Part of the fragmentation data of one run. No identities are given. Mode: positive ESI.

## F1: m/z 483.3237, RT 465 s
mz         RA
=====================
481.3496   100
483.3270   58
87.0465    6
195.1317   6
310.2148   5
412.2343   5
425.3518   5
117.0883   4
481.2970   4

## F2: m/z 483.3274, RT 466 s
mz         RA
=====================
481.3508   100
483.3296   35
86.0576    6

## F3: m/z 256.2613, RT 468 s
mz         RA
=====================
84.0896    100
102.0927   76
170.1879   40

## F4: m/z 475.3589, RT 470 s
mz         RA
=====================
171.1378   100
199.1693   87
227.1998   44
172.1408   29
228.2037   12
473.3132   12
229.2110   10
283.2651   10
98.9844    9
175.1339   9
146.0967   7
302.9980   7
117.0737   7
472.3670   7
325.3327   6
386.2231   6
115.0750   6
178.1173   6
155.0969   6
414.2708   6
175.0944   5
89.0596    5

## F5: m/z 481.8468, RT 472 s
mz         RA
=====================
311.2950   100
89.0616    12
312.2982   11
133.0849   8
313.3005   7
81.0707    5
232.1332   5
480.2949   5
83.0860    4
131.0712   4
377.2101   4

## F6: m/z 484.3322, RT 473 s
mz         RA
=====================
311.2946   100
312.2975   19
267.2698   8
89.0576    6
268.2696   5
109.1014   4
133.0875   4

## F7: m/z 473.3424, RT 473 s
mz         RA
=====================
311.2948   100
312.2981   22
133.0854   20
89.0599    16
177.1123   11
171.1391   4

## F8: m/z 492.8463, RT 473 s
mz         RA
=====================
311.2941   100
133.0853   19
312.2960   16
89.0595    16
177.1118   11

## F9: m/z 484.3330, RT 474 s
mz         RA
=====================
311.2948   100
312.2961   20
133.0822   6
267.2645   6
166.0905   4
210.1171   4

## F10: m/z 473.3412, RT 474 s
mz         RA
=====================
311.2947   100
89.0596    27
133.0856   25
312.2979   20
177.1129   8
221.1373   6
134.0888   5

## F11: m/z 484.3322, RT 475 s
mz         RA
=====================
311.2942   100
312.2981   22
89.0603    9
267.2693   8

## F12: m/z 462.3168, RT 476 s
mz         RA
=====================
283.2627   100
311.2939   57
284.2660   23
267.2667   14
89.0613    10
249.2592   8
177.1132   8
285.2698   8
312.2994   6
92.9947    6
329.1969   5
95.0835    5
256.7915   5
85.1006    5
210.1213   4

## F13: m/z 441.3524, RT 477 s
mz         RA
=====================
441.3575   100
311.2964   22
312.2898   6
427.2665   4
131.0736   4
438.4704   4
383.3155   4
439.3362   4
324.3086   4
198.0282   3
313.3083   3
177.1103   3
378.2171   3
307.0417   3
384.3113   3
202.1679   2
236.2847   2
286.1963   2

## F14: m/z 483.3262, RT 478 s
mz         RA
=====================
483.3303   100
431.7552   17
366.2199   12
115.1113   10
177.1132   10
133.0766   9
481.3619   8
173.1536   8
418.9592   7
431.3435   7
361.3097   6
93.0715    6
311.2812   5

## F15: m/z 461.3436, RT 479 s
mz         RA
=====================
283.2634   100
284.2623   24
311.2943   20
223.0722   9
409.7396   8
133.0877   6
297.2299   5
85.1010    5
232.8802   5
180.9781   5
199.1278   4
255.2284   4
196.1100   4

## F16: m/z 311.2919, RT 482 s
mz         RA
=====================
311.2950   100
83.0871    1
88.0763    1
95.0850    1
109.1020   1

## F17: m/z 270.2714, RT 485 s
mz         RA
=====================
85.1013    100
252.2589   95
110.0654   92
85.0665    87
200.1497   84
244.0410   73
163.1410   65
133.0992   62

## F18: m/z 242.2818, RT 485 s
mz         RA
=====================
242.2824   100
217.3693   6
194.4376   6
230.5636   4
233.3335   4

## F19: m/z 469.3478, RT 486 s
mz         RA
=====================
469.3524   100
467.3793   13
97.0991    11
109.1032   10
153.1706   8
83.0859    8
278.1385   7
175.1286   7
321.2737   6
291.3029   6
85.1016    5
95.0891    5
221.2274   5
402.1538   5
125.1344   5
291.2113   5
399.1787   4
467.5476   4
81.0710    4
467.2675   4
233.2195   4

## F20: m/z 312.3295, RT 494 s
mz         RA
=====================
312.3256   100
145.1003   9
310.3104   7
267.2149   4
173.1345   4
212.2015   4
158.1085   3
249.8652   3
271.2381   3
160.1220   3

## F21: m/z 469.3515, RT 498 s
mz         RA
=====================
469.3535   100
466.8162   13
291.3028   10
132.1016   8
227.2027   8
111.1128   7
139.1503   7
272.2252   7
338.2579   6
195.1250   6
323.2352   6
123.1164   6
81.0702    5
199.1324   5
115.0747   5
249.2623   5
410.3503   5
411.3538   5
227.1657   5
255.1641   5
269.8852   5
351.3205   5

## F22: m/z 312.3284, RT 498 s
mz         RA
=====================
312.3254   100
110.1053   9
88.0727    8
137.1233   5
85.1010    5
146.1051   5
213.1156   5
109.1049   5
85.0678    4
150.0609   4
310.3362   4
146.0673   4

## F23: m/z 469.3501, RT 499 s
mz         RA
=====================
469.3539   100
123.1177   15
291.3062   15
179.1791   13
99.1176    13
97.1004    12
227.2031   12
458.3511   8
237.1760   8
412.3511   7
467.2727   7
230.1372   7
163.1487   6
98.1020    6
355.3229   6
467.4982   6
239.1419   6
228.9988   5
249.0650   5
450.3253   5
121.0946   5
466.4554   5

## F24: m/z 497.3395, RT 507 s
mz         RA
=====================
497.3450   100
98.9843    28
454.3693   17
116.9924   12
494.5547   11
93.0663    9
95.0836    9
494.2436   9
193.1952   8
347.1813   8
267.1755   8
123.1120   8
453.3583   7
311.2904   7
335.3359   7
379.3556   7
495.3691   7
295.2974   7
433.3564   7
180.1140   6
339.3152   6
265.1433   6

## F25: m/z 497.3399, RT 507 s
mz         RA
=====================
497.3470   100
375.3567   12
495.3619   11
283.2684   9
495.4106   9
292.2253   8
137.1292   8
267.1734   8
123.1161   8
339.3375   8
443.3389   7
95.0846    7
433.3689   7
207.2057   7
177.1635   7
83.0863    6
143.1036   6
215.1272   6
357.3311   6
436.3526   6
207.0993   6
228.2018   6

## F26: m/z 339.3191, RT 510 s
mz         RA
=====================
111.1190   100
271.2428   92
145.1020   89
279.2728   89
173.0965   86
83.0889    83
97.1004    83
121.1017   81
107.0872   75
214.1649   75
240.1661   75
253.1257   75
171.1145   72
84.0899    69
114.0915   69
157.1014   69
257.2234   67
123.1092   64
321.3144   64
159.1136   61
170.1495   61
267.2094   58

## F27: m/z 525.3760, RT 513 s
mz         RA
=====================
525.3768   100
199.1655   7
522.3885   7
135.1157   6
81.0731    5
287.2211   4
152.1508   4
405.3786   4
509.3665   4
523.2596   4
472.2999   4
96.0859    4
403.3479   4
195.1395   4
345.3560   4
194.2044   3
127.1519   3
221.1482   3
522.3297   3
95.0849    3
228.2005   3
302.2921   3

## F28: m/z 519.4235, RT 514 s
mz         RA
=====================
311.2944   100
312.2951   16
171.1358   8
313.3001   7
461.3617   7
517.3328   5
77.0502    4

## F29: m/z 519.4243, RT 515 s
mz         RA
=====================
311.2920   100
312.2957   24
461.3540   15
516.3585   12
283.2579   12
475.8313   9
502.4177   8
403.3175   7
172.1397   7
117.0891   6
198.1232   6
483.1755   6
151.1466   6
377.2408   6
516.8393   6
272.1195   6
420.2331   5
385.2479   5
309.8380   5
312.3251   5
175.1314   5
223.2377   5

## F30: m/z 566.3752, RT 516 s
mz         RA
=====================
227.2013   100
566.3749   68
228.2033   12
199.1710   12
117.0911   11
310.3132   10
175.1350   8
282.2764   8
283.2644   7
255.2385   6
564.3945   5
204.1560   5
221.1409   4
87.0446    4

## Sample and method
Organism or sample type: Homo sapiens
MS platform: maXis
Study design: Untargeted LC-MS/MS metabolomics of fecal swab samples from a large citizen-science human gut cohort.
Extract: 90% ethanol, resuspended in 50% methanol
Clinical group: unhealthy (not otherwise specified)
Material: feces
Project: AmericanGut3K dataset
